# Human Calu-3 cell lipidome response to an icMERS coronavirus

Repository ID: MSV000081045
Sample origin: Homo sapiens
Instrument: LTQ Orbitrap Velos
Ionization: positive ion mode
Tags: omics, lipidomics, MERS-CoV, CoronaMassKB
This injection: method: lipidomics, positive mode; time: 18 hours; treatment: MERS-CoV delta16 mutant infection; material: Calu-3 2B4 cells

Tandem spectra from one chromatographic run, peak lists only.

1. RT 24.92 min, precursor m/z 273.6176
mz,intensity
85.0653,2
123.1239,3
133.0163,3
134.9809,3
143.0565,18
157.0833,9
158.0243,6
165.1823,9
177.0407,4
188.1206,3
191.1650,9
192.2471,21
194.2096,2
196.2500,5
201.1272,22
204.2322,8
213.2120,7
215.0416,22
227.0935,12
230.2855,5
238.1653,3
239.2699,30
245.2090,14
255.2371,44
256.2024,58
257.2022,100

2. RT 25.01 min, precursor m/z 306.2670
mz,intensity
135.0491,3
142.0556,3
165.1450,2
177.0902,3
179.1739,3
191.1568,4
196.1946,3
205.2638,6
210.1899,2
222.1938,3
236.2754,4
271.2142,34
288.2682,8
289.2144,100

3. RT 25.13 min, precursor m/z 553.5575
mz,intensity
266.2163,3
270.2156,33
271.2369,57
272.2292,31
282.2353,49
283.2308,100
284.2331,61
535.4586,4
553.5599,4

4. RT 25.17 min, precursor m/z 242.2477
mz,intensity
97.1192,6
102.1093,11
112.0361,5
115.9275,6
117.9421,5
125.0203,7
137.0795,5
153.0449,5
165.0084,6
169.0654,5
169.9892,5
172.1537,11
180.0378,6
182.2148,12
183.2303,8
184.1343,5
187.1931,9
196.1917,9
197.0046,5
199.0183,4
206.1567,5
207.1903,28
214.1315,5
224.2584,91
225.1711,100
226.1077,4
234.2375,11

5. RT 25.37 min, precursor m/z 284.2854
mz,intensity
247.2556,5
248.2887,8
249.2721,50
267.3009,100

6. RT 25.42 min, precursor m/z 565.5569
mz,intensity
266.2203,3
282.2677,50
283.2595,100
284.2371,52

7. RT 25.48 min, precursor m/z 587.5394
mz,intensity
279.1513,6
282.2968,24
306.2419,25
307.2849,6
370.2826,19
387.3854,6
392.3062,12
425.4020,10
441.3452,6
444.1585,7
446.9266,8
452.8979,5
457.2869,10
464.3472,6
483.4032,7
489.3501,13
495.5612,7
499.4108,7
511.3675,5
514.3270,5
525.4736,10
526.6856,5
527.4858,29
528.4780,9
531.2297,100
532.3583,24
534.4713,6
542.1647,5
543.5063,6
545.5781,7
551.5494,12
552.4453,8
569.5203,45
570.3957,31
571.4329,9
579.1592,8

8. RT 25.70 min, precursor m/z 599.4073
mz,intensity
128.9537,4
191.8430,4
203.8139,3
219.1743,95
220.1777,100
221.1813,37
241.7664,4
242.9910,4
248.2723,5
255.3080,4
307.1614,4
526.7751,4

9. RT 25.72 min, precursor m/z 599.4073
mz,intensity
203.1538,3
204.0989,3
219.1495,70
220.0870,100
221.0916,39
318.3042,2
353.3216,3
459.2115,2
511.4351,2
525.2335,4
526.3450,11
539.5495,4
541.3296,3
543.3396,3
556.3458,2
580.3962,2
581.6225,20
582.3930,28
590.9698,4
599.4054,68

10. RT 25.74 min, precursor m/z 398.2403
mz,intensity
135.1441,7
183.2143,8
201.0958,6
208.9056,11
227.1667,3
228.2288,5
230.1142,4
237.1288,8
267.1767,6
270.2886,11
275.2531,5
276.2217,10
299.1859,13
300.3677,4
310.2997,11
311.2002,3
313.1596,4
313.9562,6
324.1954,3
325.3027,7
326.3740,9
335.2588,13
336.3650,4
338.3694,42
339.3482,12
340.3424,10
352.3843,6
356.3470,9
358.9227,4
362.4291,5
363.3594,11
366.4193,10
370.4193,8
380.3220,97
381.4237,100
382.8341,3

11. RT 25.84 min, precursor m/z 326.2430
mz,intensity
88.1214,6
174.9408,5
251.0151,45
253.1375,4
266.0674,6
267.2676,20
268.1880,4
281.2870,3
290.2189,7
291.2646,4
298.2986,91
308.2634,100
309.2923,26

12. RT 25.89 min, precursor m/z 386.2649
mz,intensity
104.8729,5
116.0927,3
127.0631,6
132.0446,5
139.0840,3
148.1590,3
149.0260,3
175.0972,3
183.1256,8
201.1868,6
208.1060,6
264.1689,3
274.2954,4
289.1221,8
293.1830,2
304.3555,100
323.3229,2
326.2741,52
327.1457,3
328.2873,7
329.2674,4
330.2545,7
331.2704,2
341.2853,18
342.3209,2
344.3147,7
345.1576,6
348.3518,2
350.3352,5
356.4322,3
368.3902,58
369.3986,34
370.3074,3
